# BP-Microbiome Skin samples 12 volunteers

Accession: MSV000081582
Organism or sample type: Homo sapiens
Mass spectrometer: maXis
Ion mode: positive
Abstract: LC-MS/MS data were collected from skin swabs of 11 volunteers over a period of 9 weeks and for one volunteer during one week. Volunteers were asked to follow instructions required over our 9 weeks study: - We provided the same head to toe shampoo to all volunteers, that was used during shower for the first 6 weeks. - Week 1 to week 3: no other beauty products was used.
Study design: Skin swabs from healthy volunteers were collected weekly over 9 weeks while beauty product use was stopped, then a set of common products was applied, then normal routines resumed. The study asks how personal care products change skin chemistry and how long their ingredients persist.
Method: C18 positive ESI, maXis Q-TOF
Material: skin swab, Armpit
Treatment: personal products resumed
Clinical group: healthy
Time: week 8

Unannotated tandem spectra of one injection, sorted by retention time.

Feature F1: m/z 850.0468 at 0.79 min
m/e:
230.9337, 257.9446, 347.0674, 359.9392, 431.9344, 472.7247, 523.9457, 557.6426, 664.1575, 675.9619, 749.6360, 803.9020, 807.9997, 850.0594
I(rel):
335, 347, 288, 294, 276, 300, 288, 276, 323, 294, 288, 282, 835, 999

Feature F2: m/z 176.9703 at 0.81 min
m/e:
89.9367, 95.9538, 113.9654, 115.9819, 119.1482, 131.9766, 136.9560, 141.9632, 142.0557, 153.9520, 158.9673, 159.0726, 159.9679, 176.9735
I(rel):
358, 641, 383, 375, 50, 691, 450, 416, 117, 333, 233, 433, 999, 591

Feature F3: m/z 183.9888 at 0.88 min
m/e:
84.9606, 97.9731, 100.0787, 111.9456, 114.9544, 115.9776, 121.0282, 125.0301, 132.9700, 141.9585, 159.9679, 160.9686, 166.0012, 177.9788
I(rel):
182, 192, 342, 204, 157, 157, 198, 163, 179, 443, 999, 226, 176, 154

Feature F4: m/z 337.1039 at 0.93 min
m/e:
111.0807, 123.0795, 233.9462, 266.2605, 292.7546, 303.2345, 319.2501, 319.2750, 337.0995
I(rel):
299, 452, 44, 365, 408, 496, 335, 153, 999

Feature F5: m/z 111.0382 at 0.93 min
m/e:
86.8974, 87.0049, 88.0202, 96.0064
I(rel):
916, 999, 902, 916

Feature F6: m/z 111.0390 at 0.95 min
m/e:
79.0179, 86.9993, 96.0122, 99.0095
I(rel):
653, 226, 999, 853

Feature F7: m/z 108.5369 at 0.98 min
m/e:
88.0221, 90.9462, 96.0093, 97.0239, 99.1304, 100.0529, 102.9448
I(rel):
999, 620, 757, 999, 409, 272, 545

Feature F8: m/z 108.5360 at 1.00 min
m/e:
97.5136, 98.5111, 98.5532, 99.0453, 99.3621
I(rel):
358, 999, 101, 116, 76

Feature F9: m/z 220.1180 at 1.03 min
m/e:
90.0516, 95.0833, 171.1008, 184.0930, 201.1815, 203.1176, 218.1085, 220.1151
I(rel):
252, 307, 287, 277, 188, 311, 232, 999

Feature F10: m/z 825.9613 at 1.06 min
m/e:
245.8930, 254.9645, 263.8976, 291.1851, 321.9301, 355.9071, 391.1832, 429.9212, 583.9422, 588.0422, 694.9522, 701.9922, 816.4567, 825.9698
I(rel):
315, 217, 300, 212, 246, 212, 330, 236, 246, 217, 231, 251, 236, 999

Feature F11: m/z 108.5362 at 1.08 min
m/e:
88.0202, 90.9462, 97.5140, 97.5336, 98.5113
I(rel):
221, 194, 170, 146, 999

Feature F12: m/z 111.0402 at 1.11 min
m/e:
87.0049, 87.9475, 96.0102, 99.0132, 100.0350, 103.0558
I(rel):
587, 158, 456, 999, 657, 184

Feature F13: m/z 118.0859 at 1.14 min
m/e:
98.9642, 118.0847
I(rel):
255, 999

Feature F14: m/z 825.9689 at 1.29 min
m/e:
229.9255, 364.9570, 407.8949, 578.9950, 581.9273, 599.9362, 672.5023, 693.9230, 693.9761, 695.9375, 722.0692, 821.9984, 822.0496, 825.9651
I(rel):
291, 363, 268, 268, 357, 392, 464, 369, 321, 303, 268, 339, 262, 999

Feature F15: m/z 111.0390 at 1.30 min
m/e:
79.0142, 87.0048, 97.0277, 97.0943, 99.0098, 104.1361, 108.1192
I(rel):
650, 963, 999, 397, 698, 156, 205

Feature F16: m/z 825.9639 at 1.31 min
m/e:
211.0527, 243.8918, 263.8929, 266.8783, 295.9192, 335.9069, 337.9430, 356.9100, 357.9011, 445.9660, 567.9317, 613.1055, 693.9617, 825.9701
I(rel):
425, 369, 439, 369, 361, 496, 517, 397, 354, 446, 397, 425, 425, 999

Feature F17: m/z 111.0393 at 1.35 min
m/e:
87.0029, 96.0082, 98.9087, 99.0101, 102.0331
I(rel):
999, 321, 363, 494, 289

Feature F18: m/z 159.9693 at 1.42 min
m/e:
83.0512, 84.9643, 84.9771, 97.0631, 97.9679, 98.9701, 102.9731, 113.9622, 130.9809, 136.9537, 141.0907, 141.9609, 148.9735, 159.9676
I(rel):
416, 400, 255, 305, 300, 278, 300, 266, 283, 233, 239, 533, 316, 999

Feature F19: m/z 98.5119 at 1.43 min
m/e:
94.5143, 94.6554, 95.7105, 96.5115, 98.5138
I(rel):
236, 402, 999, 679, 236

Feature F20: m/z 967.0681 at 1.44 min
m/e:
177.9815, 232.9286, 267.0102, 321.9316, 339.9407, 618.3942, 678.9830, 692.7061, 715.1315, 786.5513, 790.0076, 909.0307, 922.0009, 922.9943
I(rel):
236, 217, 212, 302, 221, 264, 231, 254, 217, 226, 231, 311, 999, 462

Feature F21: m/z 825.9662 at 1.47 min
m/e:
258.8455, 263.9073, 274.9323, 357.9089, 450.0098, 452.0828, 461.9078, 469.9242, 515.9626, 525.7122, 559.9587, 785.0912, 797.6289, 825.9646
I(rel):
255, 250, 318, 244, 267, 284, 324, 301, 244, 227, 307, 221, 284, 999

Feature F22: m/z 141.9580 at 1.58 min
m/e:
83.0167, 104.9716, 111.0367, 124.0229, 125.1012
I(rel):
999, 612, 984, 462, 910

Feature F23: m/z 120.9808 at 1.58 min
m/e:
84.9588, 88.0220, 97.0336, 102.9710, 120.9813
I(rel):
802, 999, 900, 816, 943

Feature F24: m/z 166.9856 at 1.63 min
m/e:
84.9587, 126.9512, 138.9804, 139.9806, 147.9658, 151.0976, 166.9887
I(rel):
485, 369, 621, 999, 562, 640, 301

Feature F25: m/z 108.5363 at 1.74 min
m/e:
77.9980, 86.0082, 96.0127, 98.5122, 98.5690, 99.5385
I(rel):
236, 212, 291, 999, 102, 283

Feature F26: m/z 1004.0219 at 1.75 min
m/e:
603.3888, 695.2983, 804.1322, 818.7306, 858.8801, 864.0555, 884.0257, 915.0400, 929.5533, 943.9817, 944.4434, 946.0101, 964.3843, 987.0551
I(rel):
204, 110, 265, 193, 132, 193, 188, 182, 99, 999, 127, 270, 149, 144

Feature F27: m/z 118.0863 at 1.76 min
m/e:
98.9879, 100.0767, 118.0880
I(rel):
474, 680, 999

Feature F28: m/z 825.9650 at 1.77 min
m/e:
252.9371, 263.9011, 357.9164, 429.9831, 449.9085, 453.9656, 462.9209, 539.0549, 565.9583, 649.0636, 685.0049, 693.9412, 822.0101, 825.9650
I(rel):
394, 361, 322, 263, 256, 283, 329, 296, 283, 335, 401, 315, 289, 999

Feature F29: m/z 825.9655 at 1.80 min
m/e:
167.9355, 247.8978, 263.9075, 292.9860, 315.8882, 460.9729, 469.9289, 545.8845, 605.9115, 661.6594, 694.9423, 695.9256, 795.0712, 825.9670
I(rel):
136, 121, 131, 148, 136, 235, 155, 124, 121, 116, 145, 138, 126, 999

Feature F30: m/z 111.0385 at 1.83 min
m/e:
77.0895, 82.9642, 87.0034, 91.0297, 93.0954, 97.0278, 99.0122, 100.0907, 104.0105, 106.0376, 107.9148
I(rel):
233, 25, 999, 245, 212, 792, 563, 123, 119, 288, 102

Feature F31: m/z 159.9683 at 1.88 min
m/e:
93.0781, 97.0611, 98.0093, 99.0710, 108.9602, 113.9645, 131.9747, 132.9448, 141.0889, 141.9538, 142.0959, 143.9959, 147.9731, 159.9694
I(rel):
335, 238, 102, 556, 261, 261, 284, 312, 261, 153, 272, 329, 369, 999

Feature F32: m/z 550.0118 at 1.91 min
m/e:
115.9561, 133.9851, 344.8411, 356.2223, 365.1395, 365.2155, 373.0067, 396.8616, 436.9404, 526.9937, 527.4889, 528.0073, 538.5150, 540.5051
I(rel):
366, 552, 390, 414, 349, 487, 349, 414, 382, 999, 398, 382, 357, 463

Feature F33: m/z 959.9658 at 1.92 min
m/e:
406.0265, 470.9840, 537.5698, 562.9829, 611.0012, 619.0023, 668.1127, 677.5179, 713.9784, 817.1502, 844.9608, 892.7714, 923.9979, 959.9618
I(rel):
248, 205, 232, 275, 259, 238, 216, 184, 178, 259, 178, 286, 184, 999

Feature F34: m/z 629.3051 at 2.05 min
m/e:
249.1294, 258.0468, 311.1085, 357.0598, 433.1262, 437.6600, 455.0128, 460.5549, 487.1217, 530.2850, 530.7108, 531.7188, 586.9298, 629.3130
I(rel):
329, 317, 293, 311, 329, 473, 287, 407, 317, 311, 299, 305, 335, 999

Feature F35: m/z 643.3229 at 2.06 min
m/e:
297.9853, 320.9965, 325.1330, 335.1390, 380.1718, 409.1892, 425.2032, 427.1849, 476.5747, 508.2717, 509.2747, 525.2982, 543.3130, 643.3238
I(rel):
70, 70, 97, 71, 95, 82, 103, 72, 89, 114, 77, 120, 229, 999

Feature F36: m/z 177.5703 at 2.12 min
m/e:
101.0635, 136.0803, 136.9467, 140.0065, 141.9561, 142.0935, 143.1024, 144.0743, 147.0097, 153.9545, 158.9697, 159.9739, 166.0634, 175.0677
I(rel):
215, 335, 295, 225, 185, 220, 275, 385, 185, 335, 225, 564, 315, 999

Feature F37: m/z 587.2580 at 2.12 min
m/e:
97.9896, 183.0448, 202.0538, 236.0366, 244.0349, 270.0789, 291.0800, 311.1423, 313.1081, 329.1101, 351.8871, 355.0939, 501.1820, 587.2596
I(rel):
252, 495, 252, 277, 252, 272, 256, 239, 483, 293, 252, 248, 330, 999

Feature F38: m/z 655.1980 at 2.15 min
m/e:
126.0502, 162.0858, 177.0639, 201.0198, 273.1093, 297.1446, 314.0692, 342.1387, 343.2225, 455.0888, 475.1331, 476.1308, 477.1406, 606.1266
I(rel):
513, 610, 999, 849, 663, 504, 769, 592, 699, 548, 716, 734, 495, 495

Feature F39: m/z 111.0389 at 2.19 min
m/e:
74.9748, 79.0161, 87.0030, 88.0370, 94.0472, 96.0076, 99.0156, 104.9106
I(rel):
929, 860, 999, 277, 583, 999, 791, 361

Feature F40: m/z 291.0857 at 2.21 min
m/e:
85.0290, 89.0565, 97.0669, 123.0430, 139.0402, 179.0758, 205.0574, 207.0606, 208.0687, 254.9107, 255.1139, 266.9128, 281.1075, 289.2075
I(rel):
919, 677, 585, 655, 781, 585, 574, 655, 999, 597, 631, 551, 666, 666

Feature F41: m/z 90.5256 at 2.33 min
m/e:
88.0239, 90.5258
I(rel):
579, 999

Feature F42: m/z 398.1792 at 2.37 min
m/e:
140.0677, 167.0688, 168.0721, 181.0900, 213.1318, 247.1378, 301.1404, 305.1450, 308.1422, 314.1172, 345.1338, 346.1406, 347.1118, 396.2088
I(rel):
562, 767, 428, 526, 446, 464, 526, 598, 473, 580, 482, 999, 455, 500

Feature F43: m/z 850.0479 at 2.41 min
m/e:
166.0345, 195.0762, 245.9578, 344.9705, 411.1659, 452.9413, 457.1353, 503.0267, 563.9456, 635.9678, 675.9775, 808.0059, 809.0040, 826.5936
I(rel):
472, 481, 490, 545, 445, 436, 545, 654, 490, 663, 572, 999, 936, 581

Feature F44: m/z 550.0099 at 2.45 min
m/e:
115.9626, 274.1419, 277.1118, 311.9750, 342.1002, 343.2042, 371.0322, 406.0185, 409.1851, 439.1582, 493.7117, 523.9498, 526.9800, 531.4940
I(rel):
695, 362, 470, 384, 326, 398, 311, 470, 326, 391, 369, 362, 999, 369

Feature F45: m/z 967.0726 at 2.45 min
m/e:
228.9080, 339.9490, 392.1591, 465.8213, 516.9612, 636.9156, 692.8998, 716.9243, 721.4878, 760.6703, 860.1627, 860.9208, 922.0063, 951.0043
I(rel):
261, 318, 352, 301, 329, 312, 238, 335, 346, 261, 324, 324, 999, 278

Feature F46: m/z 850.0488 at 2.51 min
m/e:
193.1071, 248.9143, 251.9580, 295.9639, 330.9126, 341.0053, 413.1273, 578.5698, 613.1701, 807.2415, 807.9025, 808.0032, 841.9240, 850.0513
I(rel):
412, 356, 362, 468, 381, 400, 362, 418, 343, 406, 375, 999, 362, 443

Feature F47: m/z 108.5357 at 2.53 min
m/e:
85.0779, 86.0046, 86.9993, 90.9481
I(rel):
87, 753, 956, 999

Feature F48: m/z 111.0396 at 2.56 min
m/e:
90.9784, 98.8990, 99.0117, 100.1126
I(rel):
999, 585, 275, 620

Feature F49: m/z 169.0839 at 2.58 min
m/e:
85.0651, 103.9740, 111.0765, 126.0680, 127.0969, 129.0903, 151.0723, 151.0992, 158.0662, 159.0148, 169.0804
I(rel):
347, 235, 272, 208, 219, 283, 641, 267, 401, 374, 999

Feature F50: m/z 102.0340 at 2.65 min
m/e:
79.0142, 88.0221, 98.8931
I(rel):
619, 999, 398

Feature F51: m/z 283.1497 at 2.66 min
m/e:
92.9267, 128.1165, 133.0916, 135.0805, 225.0148, 240.2333, 242.1073, 266.1568, 266.9000
I(rel):
80, 506, 999, 720, 573, 400, 306, 573, 613

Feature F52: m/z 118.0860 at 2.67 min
m/e:
98.9543, 118.0847
I(rel):
135, 999

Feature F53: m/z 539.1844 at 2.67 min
m/e:
136.0804, 140.0700, 179.0972, 220.0624, 270.1771, 299.9307, 319.9254, 367.1253, 380.0737, 398.9318, 507.9880, 522.1768, 536.7776, 539.1874
I(rel):
275, 289, 257, 238, 261, 257, 266, 234, 229, 220, 247, 298, 243, 999

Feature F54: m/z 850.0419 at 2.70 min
m/e:
181.1221, 211.0993, 217.7682, 227.9226, 324.0096, 339.9381, 388.0014, 560.1802, 607.9979, 775.5515, 807.9886, 808.9893, 812.3276, 850.0389
I(rel):
205, 212, 251, 216, 176, 172, 187, 190, 212, 237, 999, 205, 190, 259

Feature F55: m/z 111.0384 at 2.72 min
m/e:
79.0197, 87.0030, 96.0103, 100.0290, 103.0255, 105.0145, 108.0201
I(rel):
999, 936, 569, 810, 316, 797, 493

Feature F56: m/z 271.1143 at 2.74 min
m/e:
109.0619, 138.9805, 153.0924, 162.0272, 175.0736, 175.1104, 209.0334, 237.0762, 247.0206, 249.0603, 250.0810, 252.2674, 256.3060
I(rel):
621, 475, 901, 731, 694, 828, 378, 451, 999, 390, 511, 487, 365

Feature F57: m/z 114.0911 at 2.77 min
m/e:
113.0653, 114.0914, 114.1084, 114.1169
I(rel):
215, 999, 231, 344

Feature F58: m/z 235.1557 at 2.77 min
m/e:
97.0983, 98.1038, 101.0995, 125.0962, 127.9297, 143.1049, 176.0983, 189.0567, 190.0338, 201.1112, 203.0781, 216.0934, 217.1502, 217.9648
I(rel):
289, 324, 427, 999, 413, 889, 413, 386, 317, 434, 331, 310, 386, 393

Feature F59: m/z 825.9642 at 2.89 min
m/e:
225.9281, 275.8958, 302.1139, 337.9580, 338.9052, 358.1723, 498.9376, 540.9491, 593.1635, 641.9878, 693.9649, 712.9484, 822.0348, 825.9567
I(rel):
318, 290, 249, 230, 249, 244, 230, 285, 258, 239, 262, 230, 235, 999

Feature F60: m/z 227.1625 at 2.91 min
m/e:
85.0761, 105.0287, 109.0971, 111.0807, 119.9219, 133.1007, 149.0705, 154.0950, 155.0664, 155.0862, 167.1429, 191.0710, 209.1554, 212.9720
I(rel):
537, 253, 999, 365, 328, 522, 418, 500, 403, 507, 298, 343, 328, 388

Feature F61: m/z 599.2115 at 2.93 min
m/e:
121.0872, 163.0713, 167.0735, 219.0666, 233.1228, 250.1751, 269.0246, 297.1277, 332.9189, 337.0959, 346.9299, 387.0970, 597.1108, 599.2097
I(rel):
210, 206, 235, 201, 214, 218, 222, 239, 214, 201, 218, 248, 210, 999

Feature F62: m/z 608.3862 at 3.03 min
m/e:
89.0612, 89.0753, 133.0848, 143.0098, 227.0622, 267.1565, 273.0997, 316.0509, 323.0371, 352.8726, 371.2469, 560.8111, 579.1826, 608.3918
I(rel):
480, 455, 359, 346, 327, 340, 301, 397, 314, 410, 327, 333, 327, 999

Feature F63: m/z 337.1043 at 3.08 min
m/e:
140.1147, 145.0639, 163.0713, 179.1024, 195.1095, 226.8164, 303.2032, 303.3036, 306.0761, 318.6996, 319.0582, 319.2855, 321.1602, 337.1084
I(rel):
652, 521, 521, 554, 456, 608, 521, 456, 543, 489, 760, 489, 532, 999

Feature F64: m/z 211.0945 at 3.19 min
m/e:
133.0825, 143.9957, 145.0376, 149.0582, 150.0674, 158.9924, 167.1147, 175.1446, 178.0558, 192.0699, 192.1029, 194.9430, 195.1273, 211.0918
I(rel):
181, 188, 124, 205, 166, 128, 209, 138, 142, 138, 255, 202, 184, 999

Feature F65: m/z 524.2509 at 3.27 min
m/e:
140.0701, 164.0859, 176.0535, 181.0464, 182.0625, 221.0751, 251.0912, 339.9382, 357.8152, 451.1538, 475.5296, 507.5107, 521.3098, 522.7360
I(rel):
526, 535, 464, 999, 473, 570, 579, 430, 543, 403, 447, 570, 456, 403

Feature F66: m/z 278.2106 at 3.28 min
m/e:
133.0641, 147.0773, 149.0172, 158.9949, 173.0907, 192.1608, 196.1022, 212.1896, 215.0981, 216.1519, 220.9303, 257.0943, 260.2029, 278.2073
I(rel):
490, 679, 359, 340, 300, 320, 444, 300, 398, 307, 313, 457, 581, 999

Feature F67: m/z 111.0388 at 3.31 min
m/e:
88.0202, 96.0102, 99.0116, 100.0111, 100.0270
I(rel):
808, 867, 779, 999, 779

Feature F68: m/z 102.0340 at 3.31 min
m/e:
75.1091, 79.0199, 84.9606, 88.0221, 97.0258
I(rel):
250, 361, 361, 999, 368

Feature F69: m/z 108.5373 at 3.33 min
m/e:
91.0543, 98.5149, 99.5266
I(rel):
223, 999, 503

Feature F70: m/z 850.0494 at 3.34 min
m/e:
162.9622, 231.0332, 251.0910, 285.0239, 309.1757, 331.1151, 337.1434, 376.1655, 425.2025, 499.1862, 561.9833, 807.9991, 809.0045, 814.1014
I(rel):
314, 348, 348, 417, 354, 428, 388, 371, 371, 388, 342, 999, 371, 331

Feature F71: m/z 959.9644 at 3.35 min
m/e:
181.0498, 271.0927, 303.1341, 328.1088, 353.2608, 446.8990, 541.0832, 574.2173, 738.8812, 752.5120, 762.1184, 825.3367, 955.1653, 959.9612
I(rel):
362, 325, 362, 325, 325, 381, 325, 387, 362, 393, 356, 387, 356, 999

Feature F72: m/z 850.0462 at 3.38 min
m/e:
195.0291, 288.0055, 299.9262, 427.2837, 432.9484, 472.9494, 544.9423, 548.9545, 655.9907, 675.9876, 756.0394, 807.9924, 809.0078, 850.0426
I(rel):
328, 291, 291, 322, 370, 296, 296, 301, 344, 444, 291, 999, 576, 280

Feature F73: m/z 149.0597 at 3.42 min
m/e:
105.0329, 115.0291, 121.0261, 149.0626
I(rel):
331, 129, 273, 999

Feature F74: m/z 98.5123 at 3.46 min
m/e:
87.2387, 90.5258, 98.5118
I(rel):
139, 245, 999

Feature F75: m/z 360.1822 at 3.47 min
m/e:
149.0754, 163.0756, 164.0731, 165.0907, 181.0900, 184.0743, 188.0849, 189.0184, 260.0207, 317.1367, 325.2416, 326.0595, 333.0207, 344.1808
I(rel):
251, 999, 265, 287, 338, 246, 269, 260, 278, 297, 351, 260, 297, 274

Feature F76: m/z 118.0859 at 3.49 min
m/e:
117.0742, 117.9663, 118.0865, 118.1348
I(rel):
92, 128, 999, 44

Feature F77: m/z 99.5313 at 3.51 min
m/e:
80.9897, 88.0202, 90.5239, 99.5306
I(rel):
315, 533, 346, 999

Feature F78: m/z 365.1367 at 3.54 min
m/e:
107.0388, 123.0375, 140.0864, 167.1018, 174.0649, 251.0658, 251.1254, 273.1881, 305.9300, 309.1722, 326.1419, 326.2030, 351.2310, 365.1388
I(rel):
363, 479, 413, 512, 471, 405, 421, 371, 570, 371, 388, 355, 479, 999

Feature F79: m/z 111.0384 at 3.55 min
m/e:
79.0143, 87.0011, 88.0245, 96.0063, 97.0314, 99.0136, 105.0164, 108.0201, 111.0416
I(rel):
431, 431, 999, 410, 486, 972, 493, 308, 554

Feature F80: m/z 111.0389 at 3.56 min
m/e:
88.0229, 90.8855, 99.0076, 100.0330, 108.0056
I(rel):
999, 375, 486, 402, 611

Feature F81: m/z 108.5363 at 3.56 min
m/e:
77.2362, 98.5114, 100.0727
I(rel):
118, 999, 400

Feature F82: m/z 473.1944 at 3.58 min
m/e:
168.0385, 178.1009, 230.1216, 273.0338, 299.0155, 345.1588, 360.8447, 369.1047, 439.2415, 439.2915, 440.1127, 471.2257, 471.2686, 471.3206
I(rel):
753, 800, 753, 999, 692, 600, 922, 692, 631, 523, 646, 907, 631, 523

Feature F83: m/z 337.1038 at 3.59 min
m/e:
111.0828, 151.1013, 167.0813, 170.9553, 191.0655, 215.1272, 283.2112, 300.9988, 314.9137, 321.3134, 331.2852, 335.1781
I(rel):
174, 825, 999, 872, 793, 571, 539, 618, 745, 698, 936, 745

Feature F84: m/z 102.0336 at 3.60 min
m/e:
79.0173, 88.0222, 89.0265, 90.0271, 97.0314, 100.0309
I(rel):
384, 999, 230, 302, 435, 328

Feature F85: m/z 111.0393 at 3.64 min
m/e:
79.0161, 87.0014, 88.0211, 91.0182, 93.0378, 96.0096, 97.0101, 99.0147, 99.9574, 100.0230, 102.8722, 111.0423
I(rel):
274, 346, 999, 170, 398, 581, 307, 810, 59, 300, 359, 777

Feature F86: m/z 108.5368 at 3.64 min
m/e:
87.0048, 90.9462, 98.4033, 98.5114, 99.5088, 99.5326, 100.1503, 105.0185
I(rel):
258, 142, 237, 999, 229, 233, 162, 320

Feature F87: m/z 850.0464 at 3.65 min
m/e:
181.0525, 213.0910, 250.9115, 319.9359, 387.0503, 396.1136, 431.9518, 533.1497, 661.2246, 800.1857, 808.0024, 808.3320, 808.9912, 850.0364
I(rel):
168, 180, 168, 161, 216, 190, 187, 174, 164, 177, 999, 190, 390, 210

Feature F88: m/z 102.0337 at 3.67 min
m/e:
79.9519, 88.0234, 90.5258, 96.3515, 99.5333
I(rel):
44, 919, 547, 44, 999

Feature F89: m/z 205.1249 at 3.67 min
m/e:
80.6645, 184.5547, 187.1290, 200.2157
I(rel):
53, 508, 999, 53

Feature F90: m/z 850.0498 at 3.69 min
m/e:
140.0677, 267.0591, 310.1239, 313.1560, 401.1266, 409.1410, 462.9769, 563.1860, 610.2303, 633.2438, 676.1943, 694.7328, 808.0032, 814.9302
I(rel):
419, 351, 425, 432, 412, 466, 358, 479, 412, 391, 405, 412, 999, 533

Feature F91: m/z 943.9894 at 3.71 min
m/e:
136.0781, 167.0634, 373.0953, 401.1187, 413.2326, 484.1646, 487.2446, 507.5043, 520.2753, 537.1693, 545.1789, 726.1304, 878.0374, 943.9865
I(rel):
190, 193, 209, 200, 168, 193, 209, 181, 168, 165, 174, 174, 209, 999
